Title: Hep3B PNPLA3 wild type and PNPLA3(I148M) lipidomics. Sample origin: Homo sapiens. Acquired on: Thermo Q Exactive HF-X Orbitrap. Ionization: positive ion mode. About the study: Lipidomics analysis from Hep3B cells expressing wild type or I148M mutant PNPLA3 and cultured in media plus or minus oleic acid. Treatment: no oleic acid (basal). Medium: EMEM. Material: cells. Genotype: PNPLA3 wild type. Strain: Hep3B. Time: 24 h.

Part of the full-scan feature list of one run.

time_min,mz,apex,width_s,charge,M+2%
9.87,1619.0384,8.1e5,11,1,-
9.87,282.2789,7.3e5,10,-,-
9.87,762.6704,5.4e5,12,-,-
9.89,756.6175,7.2e5,6,-,-
9.90,759.5623,3.4e6,14,-,-
9.90,1568.0161,1.3e6,5,1,58
9.90,1518.0051,9.3e5,7,1,-
9.90,536.5036,8.1e5,8,-,-
9.90,828.4758,6.5e5,5,-,-
9.92,806.4976,4.2e6,8,1,-
9.92,721.5017,2.7e6,7,1,20
9.92,814.5367,1.7e6,7,1,-
9.92,756.4770,1.7e6,10,1,-
9.92,722.5343,1.2e6,9,1,-
9.92,794.5085,9.2e5,11,1,-
9.92,756.6344,8.8e5,8,-,-
9.92,880.5849,8.4e5,11,1,-
9.92,720.4953,7.8e5,5,-,-
9.92,822.4611,7.3e5,6,-,-
9.92,757.4899,7.1e5,8,-,-
9.92,911.5654,6.4e5,12,1,-
9.93,719.5720,1.8e6,9,-,-
9.93,743.4833,1.5e6,8,1,-
9.93,800.5891,8.3e5,10,-,-
9.95,708.5365,6.2e5,4,-,-
9.95,725.6879,5.5e5,12,-,-
9.96,573.4880,1.3e6,7,1,-
9.96,722.5706,1.1e6,14,-,-
9.98,832.5107,1.1e6,6,-,-
9.98,879.5787,1.1e6,9,-,-
9.98,602.5220,7.2e5,6,-,-
9.99,764.5462,2.2e6,6,-,-
9.99,686.5573,1.2e6,10,-,-
9.99,702.5352,1.2e6,74,-,-
9.99,747.5182,1.2e6,5,-,-
10.01,824.5923,3.3e6,14,1,-
10.02,818.5086,6.0e6,14,1,20
10.02,1192.3090,1.4e6,7,2,-
10.04,575.5032,6.4e6,22,1,11
10.04,1582.0844,2.7e6,9,1,71
10.04,792.0450,2.5e6,10,-,-
10.04,214.3732,2.4e6,17,-,-
10.04,1181.8189,2.0e6,9,2,-
10.04,1472.0684,1.9e6,6,1,58
10.04,837.5453,1.6e6,15,-,-
10.04,1565.0634,1.4e6,10,-,-
10.04,1514.0430,1.3e6,7,1,72
10.04,870.5228,1.2e6,11,-,-
10.04,786.5596,1.1e6,10,-,-
10.04,1527.0665,9.2e5,4,1,-
10.04,834.5835,7.6e5,9,-,-
10.05,882.5989,4.3e6,12,1,17
10.05,787.9780,3.9e6,11,-,-
10.05,775.2084,3.3e6,13,-,-
10.05,715.5742,2.4e6,10,1,-
10.05,799.5287,2.0e6,9,2,-
10.05,1510.0838,2.0e6,13,1,-
10.05,1590.0752,1.7e6,5,1,69
10.05,781.1638,1.2e6,10,2,-
10.05,1571.0833,1.1e6,8,1,-
10.05,1189.7993,1.1e6,6,-,-
10.07,788.5461,4.0e6,6,1,-
10.07,780.9519,2.3e6,13,2,-
10.07,803.0376,1.2e6,10,-,-
10.07,788.9989,1.1e6,9,-,-
10.07,409.7537,9.9e5,12,-,-
10.07,776.2009,9.5e5,12,-,-
10.08,836.5446,3.6e6,10,-,-
10.08,780.1391,2.1e6,10,-,-
10.08,1540.0531,2.0e6,13,1,57
10.08,1536.1010,1.9e6,19,1,70
10.08,1485.0691,7.8e5,9,-,-
10.09,1586.1156,4.6e6,11,1,50
10.09,791.5436,2.0e6,13,-,-
10.09,780.3729,1.7e6,12,-,-
10.09,864.5078,1.3e6,11,-,-
10.11,780.4443,3.3e6,14,1,-
10.11,1041.7037,3.0e6,5,1,-
10.11,1498.0867,2.4e6,11,1,52
10.11,1006.6701,1.7e6,9,-,-
10.11,520.5085,1.6e6,8,-,-
10.11,1566.0656,1.2e6,14,-,-
10.13,1046.6585,1.8e6,7,1,-
10.13,302.7901,8.7e5,15,-,-
10.14,814.5599,2.4e6,7,1,-
10.14,723.5158,1.6e6,8,-,-
10.14,1529.0742,1.0e6,12,-,-
10.14,201.6389,5.6e5,8,-,-
10.15,813.3050,1.3e6,13,-,-
10.15,201.6434,6.6e5,5,-,-
10.17,828.5513,5.8e6,20,1,-
10.17,799.9154,1.6e6,12,-,-
10.17,810.5792,1.5e6,12,-,-
10.17,730.5770,9.4e5,13,-,-
10.17,800.9082,8.3e5,4,-,-
10.18,1497.9960,1.3e6,4,1,74
10.18,782.4764,1.1e6,9,-,-
10.20,844.5268,7.9e5,14,1,-
10.20,692.4904,6.7e5,8,-,-
10.21,760.4863,5.7e6,5,1,-
10.21,847.6024,4.3e6,6,1,-
10.21,786.5303,3.3e6,5,1,-
10.21,744.4093,2.3e6,6,-,-
10.21,830.5776,2.2e6,5,-,-
10.21,732.6735,2.1e6,6,-,-
10.21,1456.0372,1.5e6,7,1,67
10.21,733.6672,1.1e6,6,-,-
10.21,745.4222,1.1e6,4,-,-
10.21,1568.0726,1.1e6,4,-,-
10.21,1506.0502,9.3e5,5,-,-
10.23,1544.0695,5.9e6,13,1,-
10.23,570.5469,5.4e6,6,1,-
10.23,840.5751,5.1e6,8,1,-
10.23,1494.0520,1.7e6,13,1,56
10.23,1487.0296,1.7e6,5,1,-
10.23,823.5488,1.7e6,7,1,-
10.23,1468.0385,1.1e6,4,1,-
10.23,1524.0115,9.5e5,6,-,-
10.23,776.4600,7.8e5,3,-,-
10.24,385.2733,3.7e6,8,1,-
10.24,341.3051,3.0e6,7,-,-
10.24,866.5903,2.6e6,10,1,-
10.24,664.5264,2.0e6,20,-,-
10.24,751.5383,9.4e5,7,-,-
10.24,850.6037,7.6e5,17,-,-
10.26,676.4905,2.2e6,8,-,-
10.26,762.5095,1.3e6,6,-,-
10.26,771.5631,1.2e6,11,-,-
10.26,367.3206,9.9e5,9,-,-
10.26,1484.0606,7.8e5,12,-,-
10.27,1546.0786,3.5e6,13,-,-
10.27,1570.0830,1.6e6,13,1,63
10.27,1525.0189,7.5e5,4,-,-
10.27,666.6031,7.1e5,19,-,-
10.27,1550.0243,6.3e5,5,-,-
10.29,749.5322,6.7e6,11,1,-
10.29,721.5478,2.3e6,28,-,-
10.29,1482.0525,1.3e6,11,-,-
10.29,758.3792,1.1e6,10,-,-
10.29,699.6038,9.3e5,34,-,-
10.29,752.5576,9.1e5,18,-,-
10.29,770.7390,8.8e5,11,-,-
10.29,577.5167,7.5e5,8,-,-
10.29,748.5486,6.7e5,14,-,-
10.29,290.2688,5.3e5,13,-,-
10.30,786.5013,5.8e6,8,1,-
10.30,861.5477,3.7e6,6,1,-
10.30,759.5613,3.6e6,19,-,-
10.30,1625.0595,1.5e6,3,-,-
10.30,1522.0723,1.1e6,13,-,-
10.30,563.5036,9.1e5,6,-,-
10.30,665.5314,8.2e5,13,-,-
10.30,883.5298,6.6e5,4,-,-
10.30,1516.0548,5.3e5,6,-,-
10.32,1528.0378,6.9e6,6,1,47
10.32,1547.0832,2.2e6,8,1,-
10.32,1513.0444,1.6e6,9,1,-
10.32,756.6161,8.6e5,13,-,-
10.32,802.4723,8.1e5,5,-,-
10.32,302.7892,6.4e5,10,-,-
10.33,1483.0576,1.5e6,8,-,-
10.33,669.6201,1.3e6,13,-,-
10.35,510.4878,2.0e6,8,1,-
10.35,1539.0603,1.5e6,10,-,-
10.35,771.5172,1.3e6,25,-,-
10.35,1541.0720,8.8e5,9,-,-
10.35,1508.0692,7.6e5,12,1,-
10.35,496.4200,7.6e5,25,-,-
10.35,703.5458,7.3e5,12,-,-
10.35,728.6753,6.3e5,8,-,-
10.36,822.5273,5.8e6,8,1,14
10.36,627.5340,5.5e6,10,-,-
10.36,492.4772,3.1e6,6,1,-
10.36,1649.0633,9.5e5,6,1,104
10.36,672.5245,9.0e5,32,-,-
10.36,717.5699,7.0e5,7,-,-
10.36,647.6460,7.0e5,13,-,-
10.38,885.5487,5.6e6,6,1,-
10.38,887.5618,2.5e6,9,1,-
10.38,532.4698,1.3e6,6,1,-
10.38,907.5307,8.7e5,5,1,-
10.38,1558.0991,6.7e5,9,-,-
10.38,689.4942,6.7e5,8,-,-
10.38,419.3150,6.4e5,11,-,-
10.38,709.6909,5.3e5,10,-,-
10.38,369.3513,5.3e5,11,-,-
10.39,702.6511,6.8e6,14,-,-
10.39,707.6055,2.9e6,14,1,-
10.39,734.5325,1.2e6,10,-,-
10.39,760.5774,1.1e6,19,-,-
10.39,928.5916,1.1e6,9,1,-
10.39,727.6697,9.6e5,12,-,-
10.39,716.5651,9.0e5,6,-,-
10.39,604.5372,8.1e5,5,-,-
10.39,698.5561,7.4e5,5,-,-
10.39,1050.6944,7.4e5,6,-,-
10.39,762.6717,6.9e5,7,-,-
10.39,775.2106,6.5e5,6,1,-
10.39,787.9805,5.4e5,6,-,-
10.41,702.5068,4.4e6,8,-,-
